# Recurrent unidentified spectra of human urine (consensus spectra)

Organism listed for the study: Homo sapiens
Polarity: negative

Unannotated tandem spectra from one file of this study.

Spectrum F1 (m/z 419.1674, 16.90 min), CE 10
	113.0239: 14
	175.0244: 17
	187.0974: 11
	209.0793: 59
	372.9749: 6
	399.1606: 29
	419.1665: 999

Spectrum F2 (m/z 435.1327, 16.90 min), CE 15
	113.0242: 13
	175.0247: 12
	209.0796: 11
	304.9141: 19
	435.1314: 999

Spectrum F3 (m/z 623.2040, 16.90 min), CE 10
	245.0487: 11
	285.0657: 28
	359.0661: 21
	397.1506: 29
	401.0769: 74
	623.2026: 999

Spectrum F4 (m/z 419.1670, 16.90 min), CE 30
	113.0239: 40
	187.0971: 72
	209.0791: 999

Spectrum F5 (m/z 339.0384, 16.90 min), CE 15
	271.0502: 999

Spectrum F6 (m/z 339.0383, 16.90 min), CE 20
	271.0501: 999

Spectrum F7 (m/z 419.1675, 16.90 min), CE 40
	209.0795: 999

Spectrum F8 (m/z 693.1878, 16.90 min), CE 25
	295.0284: 999

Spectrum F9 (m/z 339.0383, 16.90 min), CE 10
	271.0501: 999
	339.0372: 336

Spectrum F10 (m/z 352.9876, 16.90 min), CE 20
	164.9174: 43
	257.0820: 42
	273.0767: 44
	291.0310: 49
	295.0283: 999

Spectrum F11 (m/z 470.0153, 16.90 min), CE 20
	113.0231: 110
	171.9453: 380
	175.0237: 64
	184.9529: 47
	186.9324: 139
	193.0344: 65
	212.9481: 58
	245.9459: 260
	380.0192: 999
	381.0248: 213
	393.9986: 256
	397.0217: 41
	403.1951: 63
	425.0170: 863
	426.0214: 155
	470.0148: 745

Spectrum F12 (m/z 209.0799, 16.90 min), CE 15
	141.0920: 6
	181.0847: 15
	183.1003: 9
	209.0796: 999

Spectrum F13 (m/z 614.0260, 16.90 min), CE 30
	203.0008: 292
	212.0011: 361
	224.9827: 117
	299.0763: 68
	321.0584: 244
	401.0151: 999
	402.0185: 100

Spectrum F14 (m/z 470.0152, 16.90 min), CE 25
	71.0125: 90
	113.0231: 162
	133.0125: 43
	158.9372: 66
	171.9453: 615
	175.0236: 57
	184.9531: 95
	186.9324: 277
	193.0342: 74
	212.9481: 115
	230.9584: 53
	245.9461: 192
	274.9486: 50
	380.0191: 724
	381.0264: 567
	382.0305: 62
	393.9985: 150
	397.0219: 59
	403.1962: 79
	425.0170: 999
	426.0203: 144
	470.0160: 177

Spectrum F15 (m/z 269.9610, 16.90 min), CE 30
	59.0132: 71
	79.9567: 152
	80.9645: 205
	132.0449: 62
	191.0346: 70
	212.0019: 999
	213.0056: 82
	243.0549: 60

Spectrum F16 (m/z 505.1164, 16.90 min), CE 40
	113.0242: 54
	169.0658: 427
	170.0736: 40
	171.0816: 68
	209.0582: 107
	215.0713: 999
	222.8766: 61
	251.0387: 60
	273.0205: 241
	295.0283: 985
	425.1456: 54

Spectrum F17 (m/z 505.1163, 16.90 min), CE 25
	273.0205: 141
	291.0310: 213
	295.0283: 999
	317.0103: 90

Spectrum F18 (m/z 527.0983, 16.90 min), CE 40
	171.0815: 56
	215.0714: 879
	251.0385: 65
	295.0283: 999
	313.0217: 51

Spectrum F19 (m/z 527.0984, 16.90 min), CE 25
	295.0283: 999

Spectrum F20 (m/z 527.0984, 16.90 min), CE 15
	295.0283: 999
	527.0967: 159

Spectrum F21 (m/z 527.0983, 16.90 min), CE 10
	295.0283: 818
	447.1408: 36
	481.0720: 36
	527.0970: 999

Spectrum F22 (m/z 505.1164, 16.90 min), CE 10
	295.0283: 999
	317.0102: 343
	505.1142: 148

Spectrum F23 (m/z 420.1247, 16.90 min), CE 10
	113.0240: 9
	175.0246: 16
	375.0759: 13
	375.9887: 25
	393.0883: 7
	420.1237: 999

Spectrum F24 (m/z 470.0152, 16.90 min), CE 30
	71.0126: 123
	113.0232: 136
	114.9475: 62
	142.9427: 66
	158.9374: 101
	171.9453: 557
	184.9531: 138
	186.9325: 287
	193.0344: 59
	212.9482: 129
	215.9868: 44
	230.9586: 173
	245.9458: 61
	260.9846: 47
	274.9487: 90
	380.0191: 333
	381.0269: 999
	382.0303: 121
	397.0212: 43
	403.1972: 77
	425.0170: 573
	426.0195: 67

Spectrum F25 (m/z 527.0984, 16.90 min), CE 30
	215.0714: 82
	295.0283: 999

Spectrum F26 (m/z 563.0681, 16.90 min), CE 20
	245.0491: 178
	295.0283: 999
	563.0679: 203

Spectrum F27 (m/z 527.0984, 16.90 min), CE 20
	295.0283: 999

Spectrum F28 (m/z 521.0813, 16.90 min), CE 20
	295.0283: 536
	384.9979: 43
	441.1233: 997
	521.0802: 999

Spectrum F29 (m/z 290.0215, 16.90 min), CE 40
	103.9312: 80
	124.0072: 45
	127.0222: 140
	143.1076: 619
	154.0195: 69
	195.9937: 111
	198.0095: 885
	199.0168: 43
	202.0408: 53
	234.0306: 104
	244.0151: 100
	245.0230: 91
	246.0308: 999

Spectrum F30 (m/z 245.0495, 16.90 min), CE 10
	209.0797: 7
	245.0491: 999

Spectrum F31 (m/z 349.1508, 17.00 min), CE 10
	280.9737: 10
	281.8546: 13
	349.1504: 999

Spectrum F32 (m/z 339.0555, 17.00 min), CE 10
	339.0198: 14
	339.0547: 999
	339.1439: 21

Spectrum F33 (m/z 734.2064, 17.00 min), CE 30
	80.9634: 42
	212.0008: 999
	213.0044: 63

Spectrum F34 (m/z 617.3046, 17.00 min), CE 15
	617.3028: 999

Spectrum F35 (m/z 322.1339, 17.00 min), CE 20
	102.9332: 15
	113.0240: 6
	124.0069: 7
	146.9608: 6
	174.9561: 59
	191.9460: 20
	232.8915: 17
	242.0824: 5
	243.0666: 25
	322.1332: 999

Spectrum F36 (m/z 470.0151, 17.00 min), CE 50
	59.0125: 114
	71.0125: 309
	72.9917: 98
	75.0073: 80
	85.0281: 147
	99.0071: 57
	113.0231: 120
	114.9474: 846
	128.9632: 102
	130.9424: 126
	134.0357: 60
	140.9630: 61
	141.9345: 117
	142.9424: 404
	158.9374: 133
	168.9580: 143
	171.9452: 185
	184.9530: 307
	186.9323: 110
	190.9791: 61
	230.9587: 999
	381.0271: 132

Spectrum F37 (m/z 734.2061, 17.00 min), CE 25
	212.0008: 999
	213.0043: 69

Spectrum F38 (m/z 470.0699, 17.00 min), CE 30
	212.0014: 999
	213.0050: 60

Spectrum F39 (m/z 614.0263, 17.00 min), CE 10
	212.0014: 164
	379.0334: 56
	401.0153: 999
	402.0186: 98
	614.0252: 223

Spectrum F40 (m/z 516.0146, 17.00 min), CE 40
	113.0243: 44
	162.9971: 184
	164.0049: 999
	212.9979: 41
	243.9620: 643
	266.9518: 210

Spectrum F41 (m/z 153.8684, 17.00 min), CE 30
	63.9618: 19
	79.9567: 20
	96.9597: 229
	106.9433: 164
	108.0209: 29
	109.0290: 75
	118.8989: 23
	135.9140: 42
	153.8682: 999

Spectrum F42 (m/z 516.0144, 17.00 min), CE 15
	448.0259: 999
	470.0077: 224

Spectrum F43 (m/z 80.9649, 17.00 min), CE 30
	79.9571: 999
	80.9649: 80

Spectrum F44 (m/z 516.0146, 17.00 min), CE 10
	448.0258: 999
	470.0077: 212
	516.0130: 242

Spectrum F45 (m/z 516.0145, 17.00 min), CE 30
	113.0243: 70
	164.0049: 240
	243.9620: 999
	266.9519: 443
	448.0257: 450

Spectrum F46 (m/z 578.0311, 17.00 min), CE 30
	79.9560: 57
	80.9638: 42
	96.9587: 177
	168.8887: 101
	170.8896: 44
	183.9106: 45
	210.9934: 186
	212.0012: 999
	213.0050: 72
	263.0817: 120
	267.9591: 43
	283.9312: 114
	284.9339: 53
	285.9315: 125
	314.9482: 42
	343.0385: 291
	363.8880: 47
	365.8879: 64

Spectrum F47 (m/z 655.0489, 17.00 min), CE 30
	212.0009: 999
	213.0045: 63

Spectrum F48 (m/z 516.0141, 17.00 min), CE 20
	243.9619: 112
	266.9518: 149
	448.0257: 999
	470.0077: 167

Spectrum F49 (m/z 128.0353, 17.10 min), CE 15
	84.0453: 10
	128.0352: 999

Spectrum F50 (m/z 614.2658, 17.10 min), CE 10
	614.2643: 999

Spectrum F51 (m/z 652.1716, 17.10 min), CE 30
	212.0010: 999
	213.0046: 58

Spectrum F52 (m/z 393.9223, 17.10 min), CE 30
	96.9592: 51
	113.0235: 43
	152.9167: 999
	212.0016: 66
	216.8788: 262
	218.9962: 91
	234.8894: 42
	261.0664: 105
	263.0820: 133
	347.9161: 111

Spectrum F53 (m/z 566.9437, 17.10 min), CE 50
	79.9560: 195
	80.9638: 238
	96.9587: 119
	132.0442: 83
	212.0012: 999
	213.0048: 63

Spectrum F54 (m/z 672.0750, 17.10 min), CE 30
	212.0010: 999
	213.0046: 65

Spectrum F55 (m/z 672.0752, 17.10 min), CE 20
	212.0010: 999
	213.0047: 64
	291.9581: 92
	459.1259: 49

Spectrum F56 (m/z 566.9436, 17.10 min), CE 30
	96.9588: 48
	212.0012: 999
	213.0047: 67
	325.1075: 42
	331.9510: 117
	446.9932: 49

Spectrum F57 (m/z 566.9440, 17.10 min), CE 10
	212.0016: 326
	331.9512: 999
	332.9540: 59
	353.9336: 118
	446.9936: 995
	447.9962: 136
	520.1071: 67
	566.9433: 783

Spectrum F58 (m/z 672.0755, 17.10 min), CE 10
	212.0014: 618
	213.0048: 45
	291.9585: 177
	345.0543: 42
	425.0113: 999
	426.0143: 130
	442.0378: 102
	459.1266: 111

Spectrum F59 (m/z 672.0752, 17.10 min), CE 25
	212.0010: 999
	213.0046: 63

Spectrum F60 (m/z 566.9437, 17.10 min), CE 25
	96.9588: 45
	212.0012: 999
	213.0048: 67
	325.1074: 71
	331.9508: 351
	446.9932: 219

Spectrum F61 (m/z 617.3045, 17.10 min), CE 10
	617.3033: 999

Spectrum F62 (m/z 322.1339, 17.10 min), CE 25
	102.9334: 24
	124.0072: 25
	146.9610: 22
	174.9561: 62
	175.9593: 8
	191.9461: 16
	232.8916: 6
	242.0818: 11
	243.0665: 32
	263.0903: 6
	265.1070: 5
	322.1332: 999

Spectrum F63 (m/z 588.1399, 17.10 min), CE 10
	212.0015: 999
	213.0051: 58
